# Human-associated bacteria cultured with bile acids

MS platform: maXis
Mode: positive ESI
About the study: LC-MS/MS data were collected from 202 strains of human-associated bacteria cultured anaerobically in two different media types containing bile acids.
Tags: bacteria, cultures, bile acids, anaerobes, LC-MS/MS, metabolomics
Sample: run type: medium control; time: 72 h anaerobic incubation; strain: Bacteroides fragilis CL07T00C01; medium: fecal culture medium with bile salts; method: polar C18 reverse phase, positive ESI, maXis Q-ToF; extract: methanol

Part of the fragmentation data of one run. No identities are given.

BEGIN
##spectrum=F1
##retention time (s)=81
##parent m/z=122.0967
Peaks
77.039: 376
79.055: 382
80.057: 119
81.936: 69
91.055: 170
95.049: 175
96.995: 103
99.946: 42
103.054: 693
105.044: 61
105.070: 999
106.075: 186
120.077: 52
END

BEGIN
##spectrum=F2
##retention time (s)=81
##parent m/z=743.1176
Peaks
86.059: 41
105.073: 85
122.096: 215
125.076: 58
136.063: 39
149.013: 47
182.086: 51
196.075: 41
217.129: 93
241.088: 43
246.192: 47
360.035: 43
399.122: 40
435.202: 43
446.190: 44
448.143: 55
469.721: 57
478.839: 74
485.728: 64
498.218: 53
506.042: 55
537.742: 43
539.103: 55
540.008: 66
544.733: 75
559.000: 53
622.027: 999
623.020: 118
624.029: 79
628.638: 45
630.177: 41
678.794: 70
695.350: 44
702.036: 43
726.336: 57
727.167: 43
END

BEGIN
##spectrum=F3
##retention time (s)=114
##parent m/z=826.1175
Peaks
84.076: 37
97.027: 45
127.055: 29
146.060: 68
154.123: 39
188.071: 464
189.074: 89
190.082: 33
198.133: 34
205.098: 152
227.085: 31
247.084: 30
280.114: 41
399.238: 39
413.178: 30
464.187: 32
470.210: 44
475.993: 31
516.214: 32
517.658: 36
524.165: 44
538.857: 53
540.008: 49
558.105: 32
565.147: 35
578.206: 40
622.030: 999
623.029: 159
641.292: 31
641.482: 34
671.781: 32
695.171: 43
709.974: 44
738.207: 34
762.981: 33
824.368: 39
END

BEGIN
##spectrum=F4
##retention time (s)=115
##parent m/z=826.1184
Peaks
133.081: 23
186.077: 22
188.073: 343
189.072: 27
205.097: 99
206.098: 39
207.099: 25
210.125: 22
227.971: 23
249.057: 22
416.080: 23
429.528: 30
440.476: 23
456.002: 30
458.946: 28
478.008: 23
506.529: 31
511.551: 20
528.125: 20
530.906: 23
540.003: 28
551.503: 29
559.961: 25
570.030: 20
604.587: 28
605.664: 25
622.031: 999
623.035: 182
638.457: 26
644.024: 26
671.763: 27
672.586: 20
779.735: 30
END

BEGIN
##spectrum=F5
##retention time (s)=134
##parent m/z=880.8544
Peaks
127.036: 139
152.061: 144
186.073: 133
187.069: 136
272.179: 136
286.143: 183
366.141: 191
399.156: 130
412.180: 133
430.686: 178
442.195: 130
444.177: 147
490.204: 147
541.217: 133
568.267: 130
598.251: 142
640.303: 155
653.967: 147
654.795: 142
659.782: 169
672.259: 136
692.290: 150
702.225: 155
719.358: 172
720.053: 186
722.523: 150
775.321: 178
779.321: 175
785.027: 166
787.828: 505
788.323: 314
788.829: 341
839.396: 169
846.390: 178
848.408: 150
880.857: 999
END

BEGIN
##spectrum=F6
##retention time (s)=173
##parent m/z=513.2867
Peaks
86.095: 104
120.079: 302
129.104: 153
142.110: 115
144.075: 113
148.059: 159
160.100: 132
171.081: 106
171.150: 453
193.040: 102
199.144: 176
213.155: 136
215.135: 138
217.127: 111
225.123: 151
227.102: 351
245.111: 999
246.119: 149
284.111: 119
315.117: 136
318.174: 113
332.999: 117
342.066: 117
342.180: 191
343.177: 115
344.187: 170
358.209: 142
386.290: 104
427.269: 295
428.271: 172
455.263: 431
456.269: 253
472.292: 308
486.287: 128
504.285: 119
504.918: 104
END

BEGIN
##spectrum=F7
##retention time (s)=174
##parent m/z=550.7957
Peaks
86.098: 341
101.072: 154
136.073: 160
155.082: 140
157.109: 148
183.149: 116
189.090: 148
197.128: 106
198.026: 132
209.148: 132
211.148: 126
214.128: 100
226.129: 102
229.119: 148
230.114: 999
251.148: 104
263.141: 144
271.150: 104
315.658: 126
322.193: 171
323.142: 100
337.227: 465
355.151: 108
366.234: 114
379.231: 144
382.205: 106
389.147: 136
399.215: 118
420.269: 114
422.266: 168
435.259: 120
451.726: 142
454.234: 104
463.947: 108
530.745: 100
543.808: 104
END

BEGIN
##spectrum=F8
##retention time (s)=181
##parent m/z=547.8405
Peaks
86.096: 465
87.099: 89
118.084: 89
172.110: 150
175.057: 89
183.142: 127
213.135: 118
213.161: 99
231.172: 175
232.173: 169
233.159: 116
244.093: 106
259.102: 93
274.130: 137
313.692: 131
334.175: 93
342.187: 122
349.014: 110
359.055: 93
362.220: 188
362.246: 137
362.722: 135
376.223: 999
379.423: 110
385.236: 89
390.687: 89
396.666: 97
397.074: 95
432.765: 222
437.249: 97
467.731: 101
471.475: 103
472.290: 103
473.313: 89
545.226: 106
546.279: 131
END

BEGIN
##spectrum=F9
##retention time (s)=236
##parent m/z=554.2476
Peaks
116.090: 26
122.871: 21
157.083: 22
174.988: 28
201.118: 25
207.161: 21
248.129: 25
274.129: 17
278.940: 27
305.139: 20
326.001: 26
338.970: 15
342.195: 21
357.186: 19
365.710: 25
372.127: 16
374.129: 15
386.170: 20
393.241: 28
426.240: 26
444.755: 20
446.179: 19
461.798: 26
479.057: 41
485.269: 17
496.356: 18
498.314: 20
500.210: 32
516.177: 17
518.226: 35
520.219: 18
536.228: 85
537.232: 63
538.248: 24
548.185: 21
554.246: 999
END

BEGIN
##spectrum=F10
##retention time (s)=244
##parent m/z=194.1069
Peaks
81.071: 60
95.080: 49
97.066: 80
107.049: 154
107.082: 56
115.039: 96
131.952: 63
135.044: 999
136.046: 159
137.069: 69
151.043: 80
161.044: 60
163.036: 58
175.152: 74
END

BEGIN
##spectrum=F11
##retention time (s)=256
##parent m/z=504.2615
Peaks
88.034: 66
136.920: 76
158.932: 89
160.920: 53
195.150: 64
205.056: 66
207.102: 79
230.132: 61
276.058: 62
278.913: 66
286.915: 61
288.075: 78
288.918: 64
308.905: 53
323.197: 76
334.887: 87
354.277: 59
356.142: 66
371.083: 57
386.939: 70
393.443: 79
396.835: 45
401.415: 49
408.940: 78
415.046: 79
422.200: 53
424.247: 110
438.266: 59
440.242: 57
450.239: 74
458.250: 61
459.253: 61
460.274: 66
479.279: 62
486.269: 144
504.264: 999
END

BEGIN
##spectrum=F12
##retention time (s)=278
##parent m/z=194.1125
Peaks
82.935: 201
84.958: 69
89.041: 133
99.067: 96
103.051: 91
107.049: 999
107.083: 71
111.084: 117
116.061: 85
120.011: 78
122.069: 46
125.931: 112
134.946: 181
135.044: 709
137.040: 119
148.927: 91
148.973: 80
149.105: 82
154.941: 78
160.925: 78
174.884: 110
186.043: 46
188.933: 80
191.009: 80
END

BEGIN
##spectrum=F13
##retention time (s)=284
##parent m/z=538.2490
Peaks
80.948: 82
160.919: 84
162.920: 69
166.947: 45
187.983: 61
194.961: 45
216.888: 73
228.103: 73
275.015: 110
307.150: 102
330.860: 69
331.181: 67
333.161: 61
366.897: 82
397.301: 84
397.817: 77
408.793: 80
410.955: 55
423.943: 80
426.842: 77
430.856: 57
436.217: 51
456.792: 59
456.856: 49
466.275: 106
468.988: 65
481.395: 77
501.201: 67
502.226: 314
502.897: 82
503.243: 57
520.244: 255
520.311: 104
521.238: 71
535.240: 55
538.257: 999
END

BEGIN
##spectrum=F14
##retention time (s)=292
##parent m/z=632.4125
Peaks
213.166: 21
245.153: 28
319.241: 25
337.255: 47
355.263: 999
356.267: 312
357.273: 42
373.275: 206
374.279: 70
410.262: 32
431.276: 134
432.284: 28
437.276: 25
447.242: 197
448.244: 40
449.254: 23
465.252: 294
466.255: 102
483.265: 49
484.262: 23
END

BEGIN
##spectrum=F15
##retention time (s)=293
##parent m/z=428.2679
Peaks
145.100: 20
159.117: 23
199.147: 29
213.162: 38
227.180: 21
245.154: 56
261.188: 21
337.253: 31
355.264: 999
356.266: 291
357.272: 37
373.274: 37
411.222: 49
END

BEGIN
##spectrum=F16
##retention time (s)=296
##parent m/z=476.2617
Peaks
90.978: 32
133.096: 31
161.141: 44
166.099: 32
184.117: 31
256.218: 32
306.143: 39
338.152: 39
350.155: 31
354.267: 37
355.264: 999
356.267: 147
357.273: 156
363.172: 37
373.271: 43
410.763: 37
411.232: 39
416.705: 75
417.240: 29
417.760: 42
429.224: 63
430.059: 41
431.277: 42
432.283: 229
433.292: 31
433.328: 51
437.274: 55
447.240: 386
448.252: 129
449.273: 38
450.297: 41
453.253: 35
456.746: 136
465.251: 452
466.255: 165
473.302: 35
END

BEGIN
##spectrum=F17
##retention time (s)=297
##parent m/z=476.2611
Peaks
81.072: 35
105.069: 93
133.027: 54
145.100: 33
173.138: 35
175.143: 48
182.124: 38
197.074: 34
205.122: 39
213.163: 67
214.171: 43
229.164: 48
245.159: 72
256.213: 40
266.147: 48
293.965: 35
314.216: 36
337.257: 45
355.260: 999
356.264: 216
357.270: 64
359.068: 45
373.258: 63
374.278: 122
429.327: 45
432.220: 47
432.282: 252
433.280: 36
437.239: 43
447.237: 307
448.241: 107
456.754: 38
465.248: 560
465.349: 45
466.261: 237
473.299: 34
END

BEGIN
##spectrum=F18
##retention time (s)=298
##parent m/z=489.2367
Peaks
80.949: 292
140.065: 136
169.098: 82
213.130: 68
213.158: 109
214.166: 88
215.184: 68
224.939: 103
235.168: 84
267.013: 92
271.107: 72
315.199: 70
319.239: 70
324.139: 70
341.118: 80
393.207: 74
411.225: 113
420.221: 78
431.278: 473
432.272: 76
433.237: 74
445.116: 74
447.239: 865
447.735: 127
453.257: 189
454.256: 185
456.249: 154
457.245: 84
457.745: 132
465.252: 999
466.264: 132
469.855: 101
471.281: 90
483.264: 317
484.275: 82
489.238: 214
END

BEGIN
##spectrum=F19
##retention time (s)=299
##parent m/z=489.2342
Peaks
80.948: 449
82.945: 112
96.087: 97
107.084: 126
109.102: 83
157.109: 171
159.194: 95
179.041: 85
227.141: 145
260.925: 95
307.858: 90
347.157: 107
373.179: 100
378.054: 85
387.129: 85
389.198: 126
391.198: 126
393.839: 116
411.221: 235
420.224: 109
420.430: 93
421.999: 107
429.236: 396
431.235: 88
431.277: 541
433.256: 83
434.256: 114
438.221: 112
447.249: 425
447.754: 142
453.264: 603
465.251: 999
465.765: 114
466.248: 152
471.257: 154
484.260: 109
END

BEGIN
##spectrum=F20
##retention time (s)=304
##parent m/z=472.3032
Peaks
190.923: 52
195.086: 40
214.959: 59
228.959: 54
249.156: 29
264.152: 76
314.877: 54
340.165: 37
340.271: 64
366.181: 56
371.248: 27
372.753: 54
397.268: 98
398.277: 100
414.312: 31
416.006: 40
417.250: 68
430.229: 72
431.277: 228
433.239: 46
449.271: 110
454.296: 111
472.308: 999
END

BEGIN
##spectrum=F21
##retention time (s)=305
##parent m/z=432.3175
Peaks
90.977: 591
93.070: 478
107.084: 577
123.113: 534
143.013: 464
149.133: 394
159.122: 464
171.115: 605
172.120: 337
180.924: 394
185.127: 464
189.127: 534
197.016: 450
202.918: 450
226.172: 337
227.185: 422
231.173: 366
234.984: 394
236.973: 605
237.882: 506
243.183: 408
246.856: 591
253.003: 591
274.936: 450
278.984: 914
283.114: 745
287.221: 661
292.190: 506
339.258: 999
360.900: 563
377.199: 436
402.239: 394
413.252: 619
414.303: 971
415.304: 422
432.321: 605
END

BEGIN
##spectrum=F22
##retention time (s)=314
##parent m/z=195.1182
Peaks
80.943: 72
107.049: 999
118.923: 67
124.113: 79
135.043: 563
135.118: 65
136.048: 180
137.147: 55
172.951: 96
190.968: 62
END

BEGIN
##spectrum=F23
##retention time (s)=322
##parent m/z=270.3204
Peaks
87.064: 163
98.987: 120
100.111: 137
102.129: 127
125.073: 137
134.015: 120
160.927: 127
174.899: 150
175.146: 143
180.873: 127
186.221: 999
190.918: 93
236.942: 93
237.925: 157
244.079: 77
254.256: 143
END

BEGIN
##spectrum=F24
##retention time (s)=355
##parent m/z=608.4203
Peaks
149.133: 33
181.121: 24
195.139: 24
211.144: 20
215.179: 27
221.152: 37
261.191: 20
321.253: 25
339.267: 45
357.279: 999
358.281: 323
359.286: 60
394.268: 28
394.769: 27
403.268: 39
412.273: 39
413.236: 24
421.283: 22
431.246: 152
432.252: 42
449.259: 250
450.257: 42
451.267: 21
467.268: 135
468.272: 40
608.420: 43
END

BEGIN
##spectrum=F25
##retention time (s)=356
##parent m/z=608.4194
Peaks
135.115: 22
161.133: 23
189.161: 21
243.214: 31
275.201: 28
321.258: 29
339.269: 42
357.279: 999
358.282: 218
394.265: 22
394.765: 26
403.269: 40
403.771: 22
412.276: 27
412.775: 30
413.233: 29
431.247: 133
432.249: 44
449.257: 200
450.258: 76
467.268: 136
590.410: 23
608.423: 39
END

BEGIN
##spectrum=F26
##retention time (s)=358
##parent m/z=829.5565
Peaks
357.273: 41
415.280: 69
415.334: 20
416.277: 44
433.291: 21
437.192: 338
437.262: 999
438.197: 21
438.268: 299
439.218: 26
439.269: 67
455.270: 21
456.273: 21
627.406: 30
633.413: 38
736.562: 21
757.509: 35
758.513: 32
825.555: 30
827.543: 23
829.555: 320
END

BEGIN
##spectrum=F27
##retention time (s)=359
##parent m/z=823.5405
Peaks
352.675: 66
357.276: 85
375.275: 42
381.299: 41
411.213: 48
415.283: 130
416.293: 91
431.271: 144
432.244: 59
433.252: 84
437.196: 154
437.268: 206
447.242: 44
449.254: 150
450.266: 45
451.256: 54
467.261: 57
505.267: 57
583.883: 42
586.196: 45
591.376: 44
612.374: 49
618.386: 57
627.345: 63
627.398: 302
627.898: 149
628.405: 82
629.296: 56
635.878: 44
718.302: 36
757.507: 44
777.388: 49
806.558: 49
807.687: 38
821.584: 44
823.536: 999
END

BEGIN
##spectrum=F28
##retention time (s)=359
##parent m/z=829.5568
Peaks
132.039: 27
193.080: 24
227.173: 27
357.275: 23
415.283: 63
417.233: 20
432.257: 27
434.256: 27
434.488: 21
437.191: 156
437.264: 999
438.216: 37
438.267: 333
439.269: 47
450.249: 28
453.255: 21
455.276: 40
468.256: 29
579.209: 43
582.431: 23
618.864: 20
627.382: 22
627.889: 26
633.412: 50
635.887: 21
641.169: 24
737.513: 20
757.517: 28
775.516: 29
825.547: 30
826.547: 27
829.552: 112
END

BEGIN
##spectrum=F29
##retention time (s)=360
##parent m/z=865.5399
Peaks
80.948: 75
152.060: 71
181.069: 79
216.917: 64
220.105: 77
247.096: 62
393.231: 77
431.253: 68
434.296: 57
437.206: 66
437.259: 139
438.267: 104
449.253: 58
450.251: 60
473.240: 999
474.247: 259
475.236: 446
476.236: 75
477.133: 64
477.238: 58
500.276: 75
567.210: 71
570.214: 60
573.238: 102
573.271: 128
586.331: 58
590.337: 100
611.212: 77
655.342: 66
665.010: 62
690.376: 130
737.159: 69
743.361: 90
745.011: 77
822.238: 80
851.556: 115
END

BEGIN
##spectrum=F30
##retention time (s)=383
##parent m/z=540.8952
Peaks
93.070: 189
95.088: 115
107.084: 93
165.993: 56
177.096: 80
182.893: 101
200.947: 256
203.051: 91
208.899: 107
224.884: 72
245.844: 96
252.267: 226
256.266: 80
263.255: 93
264.268: 999
265.272: 517
268.944: 85
272.970: 72
282.272: 155
311.146: 85
320.841: 99
340.322: 170
344.139: 53
481.325: 61
485.267: 61
490.500: 59
499.085: 59
503.508: 85
505.322: 117
524.287: 53
538.306: 112
END

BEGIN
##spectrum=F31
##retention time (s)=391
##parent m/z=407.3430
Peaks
109.101: 143
156.094: 89
177.085: 52
182.085: 82
185.889: 111
201.088: 89
222.224: 89
223.065: 59
244.863: 59
252.874: 57
264.266: 72
264.871: 92
338.272: 96
357.283: 111
405.258: 146
407.345: 999
END

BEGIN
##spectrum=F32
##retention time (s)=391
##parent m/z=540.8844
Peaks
96.084: 39
119.086: 37
128.954: 45
165.055: 51
174.947: 61
177.035: 42
200.952: 262
201.955: 78
215.090: 36
222.149: 33
233.196: 40
252.264: 156
253.272: 43
256.264: 111
264.269: 999
265.272: 310
267.107: 35
281.946: 46
282.279: 99
282.355: 45
283.278: 101
284.292: 39
284.814: 44
320.873: 42
322.861: 41
363.085: 37
374.904: 33
384.308: 41
433.834: 43
436.492: 33
467.203: 37
486.360: 48
520.534: 40
538.289: 44
538.400: 40
539.329: 45
END

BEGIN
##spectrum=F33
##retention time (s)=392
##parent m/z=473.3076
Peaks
135.001: 88
155.009: 107
171.118: 73
184.898: 98
187.076: 105
200.951: 564
201.965: 88
246.877: 81
324.175: 103
339.188: 117
393.177: 64
415.300: 232
416.251: 81
459.215: 59
471.334: 83
473.310: 999
END

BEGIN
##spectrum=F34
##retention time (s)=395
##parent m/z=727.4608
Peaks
91.055: 41
104.103: 39
120.968: 40
128.954: 62
146.985: 76
158.964: 36
165.052: 38
181.092: 34
184.073: 999
184.891: 36
200.951: 70
216.102: 35
226.951: 38
228.951: 33
248.966: 87
252.878: 38
253.877: 36
294.895: 33
388.854: 99
394.798: 43
398.220: 36
399.984: 34
407.181: 48
420.889: 42
446.326: 46
464.737: 61
504.862: 41
521.828: 35
542.493: 168
543.491: 34
545.464: 35
565.130: 37
572.840: 41
669.509: 41
686.433: 37
727.464: 380
END

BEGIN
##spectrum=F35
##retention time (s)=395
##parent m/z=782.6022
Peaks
80.951: 41
86.097: 48
128.954: 40
146.982: 167
184.075: 999
185.079: 87
200.952: 76
275.116: 35
308.300: 37
310.935: 48
323.104: 46
362.855: 37
378.815: 32
378.929: 71
439.195: 39
443.195: 40
443.947: 46
483.125: 55
488.898: 40
512.796: 34
582.880: 43
598.498: 52
598.559: 211
599.499: 110
599.558: 183
600.502: 45
600.561: 32
639.514: 34
652.590: 39
721.475: 50
722.553: 181
723.497: 142
723.556: 105
724.476: 39
724.551: 55
779.444: 43
END

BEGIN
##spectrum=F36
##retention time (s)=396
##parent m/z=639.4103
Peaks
131.071: 89
158.968: 199
187.079: 148
200.952: 191
223.019: 67
224.881: 132
226.961: 86
251.198: 97
254.885: 156
264.274: 105
268.291: 118
296.873: 86
303.101: 124
309.176: 94
310.935: 89
312.293: 100
330.849: 73
352.910: 67
362.848: 102
375.246: 94
425.361: 121
431.836: 110
434.950: 78
496.296: 59
594.862: 73
611.189: 54
637.146: 105
637.408: 73
639.406: 999
END

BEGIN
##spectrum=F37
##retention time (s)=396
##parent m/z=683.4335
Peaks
89.062: 131
110.076: 101
128.955: 104
140.069: 138
156.038: 84
158.954: 86
184.884: 180
235.240: 91
263.072: 81
264.264: 170
278.289: 81
279.039: 113
284.133: 52
292.869: 52
295.021: 69
310.926: 74
339.247: 128
346.242: 76
348.784: 89
363.083: 99
365.801: 111
391.277: 81
406.249: 104
445.180: 76
547.121: 81
553.226: 96
558.967: 86
581.115: 111
587.832: 59
617.291: 54
618.450: 79
660.976: 109
679.988: 54
681.025: 116
683.434: 999
END

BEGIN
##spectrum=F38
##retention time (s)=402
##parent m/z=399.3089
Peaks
82.074: 80
107.085: 78
123.078: 97
128.937: 50
128.955: 67
135.003: 91
185.100: 114
262.081: 86
301.149: 110
332.206: 93
334.215: 76
381.196: 58
397.013: 82
399.308: 999
END

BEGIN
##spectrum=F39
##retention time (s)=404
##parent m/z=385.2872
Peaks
80.057: 721
80.949: 688
105.068: 999
124.082: 704
163.106: 753
184.889: 557
184.976: 573
186.883: 491
193.089: 704
208.208: 606
267.007: 573
278.151: 655
285.188: 639
327.176: 475
369.257: 442
370.309: 491
383.266: 377
END

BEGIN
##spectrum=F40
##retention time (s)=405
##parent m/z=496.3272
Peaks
90.975: 589
128.950: 95
149.141: 103
158.929: 88
158.965: 539
173.092: 75
184.074: 114
184.893: 95
226.951: 999
232.109: 129
242.845: 67
243.852: 245
258.983: 65
294.863: 65
294.933: 75
295.034: 93
333.272: 95
360.320: 85
361.240: 116
362.927: 52
394.411: 80
423.209: 85
434.329: 88
450.164: 103
455.320: 124
493.445: 111
494.330: 103
494.379: 52
494.524: 57
496.332: 684
END
